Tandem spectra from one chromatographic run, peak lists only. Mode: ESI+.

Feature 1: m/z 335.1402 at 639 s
71.086 39
265.061 999
335.138 203

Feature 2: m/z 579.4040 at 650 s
121.101 834
133.100 784
147.116 831
159.117 752
213.162 855
215.179 844
239.179 762
257.189 988
327.078 739
487.354 999

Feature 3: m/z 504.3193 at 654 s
68.001 237
89.059 339
166.846 243
169.085 285
204.849 235
251.045 999
252.049 523
318.659 266
321.148 217
401.881 271

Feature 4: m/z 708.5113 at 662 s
227.200 71
255.786 33
289.271 32
439.200 51
472.360 35
495.264 867
527.820 31
551.325 999
607.388 300
663.441 58

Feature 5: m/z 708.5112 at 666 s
227.200 33
236.148 22
439.201 81
472.363 32
495.264 880
498.376 39
551.326 999
607.387 326
663.449 48

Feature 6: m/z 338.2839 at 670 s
83.085 9
95.085 9
97.100 9
114.091 8
128.106 8
135.115 9
270.188 12
303.302 17
321.314 16
338.283 999

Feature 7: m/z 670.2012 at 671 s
145.102 44
283.263 46
482.176 46
496.148 265
522.127 128
523.131 685
524.140 83
588.602 44
610.181 999
670.195 173

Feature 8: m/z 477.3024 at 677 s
266.065 152
267.066 208
279.062 190
335.140 217
336.142 699
337.145 724
406.219 344
407.223 999
449.162 104
462.198 168

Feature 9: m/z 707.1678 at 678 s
107.029 28
168.066 33
236.148 35
390.673 31
405.451 28
472.359 62
498.374 67
534.385 47
705.537 31
707.166 999

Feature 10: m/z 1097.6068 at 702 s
559.293 511
560.296 999
561.299 556
897.951 21

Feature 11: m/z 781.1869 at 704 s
51.909 17
70.013 18
72.015 20
102.879 20
115.896 17
297.730 19
325.276 19
337.188 27
604.756 20
781.184 999

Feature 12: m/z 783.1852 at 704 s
198.973 112
216.856 71
242.149 76
331.975 105
428.478 69
483.282 69
507.977 78
557.377 111
578.344 69
783.184 999

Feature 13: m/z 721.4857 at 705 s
104.106 41
122.955 40
211.205 53
285.242 94
397.273 171
467.259 227
469.276 693
493.275 460
495.289 69
721.484 999

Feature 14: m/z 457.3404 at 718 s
120.966 720
138.976 26
161.992 22
171.013 22
233.090 999
251.101 153
274.117 61
345.215 648
363.226 67
386.243 34

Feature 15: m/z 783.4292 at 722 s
270.984 108
273.179 105
288.995 24
329.026 46
555.218 999
556.221 240
783.425 437

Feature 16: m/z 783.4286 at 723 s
270.985 122
273.179 94
274.182 31
329.026 64
555.218 999
556.221 560
557.219 35
783.425 334

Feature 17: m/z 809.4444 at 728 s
270.984 125
273.179 58
288.995 26
299.195 75
329.027 78
555.218 999
556.217 35
581.234 541
582.230 23
809.441 762

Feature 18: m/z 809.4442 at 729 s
270.984 164
273.179 50
288.995 25
299.195 89
329.025 73
555.218 999
556.220 74
581.233 580
582.237 50
809.440 904

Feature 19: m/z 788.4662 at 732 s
230.994 44
249.005 43
285.242 48
325.234 146
326.237 113
341.050 31
351.249 164
352.253 134
561.446 189
562.449 999

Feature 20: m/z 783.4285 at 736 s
270.985 108
273.179 90
288.995 20
329.026 52
555.218 999
556.221 236
783.426 479

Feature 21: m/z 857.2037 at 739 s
82.916 16
87.042 16
158.080 39
180.933 17
218.101 35
317.197 15
396.846 16
729.032 16
772.714 16
857.201 999

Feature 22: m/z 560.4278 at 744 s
155.052 7
223.102 6
287.708 7
320.222 24
328.187 6
334.233 276
338.232 17
348.250 33
369.950 6
560.419 999

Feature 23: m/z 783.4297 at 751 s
270.985 103
273.179 85
288.996 23
329.025 46
555.218 999
556.221 101
783.425 482

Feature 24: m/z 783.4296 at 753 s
227.200 30
270.985 101
273.179 89
288.994 20
329.027 52
555.218 999
556.222 62
783.425 497

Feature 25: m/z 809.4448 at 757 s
50.025 24
230.993 38
270.984 201
273.178 92
299.195 120
314.277 23
329.025 114
555.218 999
581.233 831
809.439 914

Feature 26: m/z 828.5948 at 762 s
120.127 18
359.209 17
392.044 20
400.317 135
454.856 17
494.302 38
692.106 17
694.158 19
808.069 19
828.592 999

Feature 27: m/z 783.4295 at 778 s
198.973 34
230.992 20
270.984 104
273.179 83
285.241 28
288.997 21
329.027 56
555.218 999
783.426 431

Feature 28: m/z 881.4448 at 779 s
270.984 261
288.995 45
321.178 149
323.194 159
329.026 237
603.217 999
604.219 105
605.233 721
606.239 78
881.440 604

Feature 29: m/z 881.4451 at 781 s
270.985 310
288.996 58
321.178 155
323.194 170
329.026 202
603.218 999
604.221 245
605.233 716
606.236 198
881.441 573

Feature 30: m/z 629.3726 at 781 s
600.331 5
629.370 999

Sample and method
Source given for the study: environmental samples
Instrument: LTQ Orbitrap Elite
Material: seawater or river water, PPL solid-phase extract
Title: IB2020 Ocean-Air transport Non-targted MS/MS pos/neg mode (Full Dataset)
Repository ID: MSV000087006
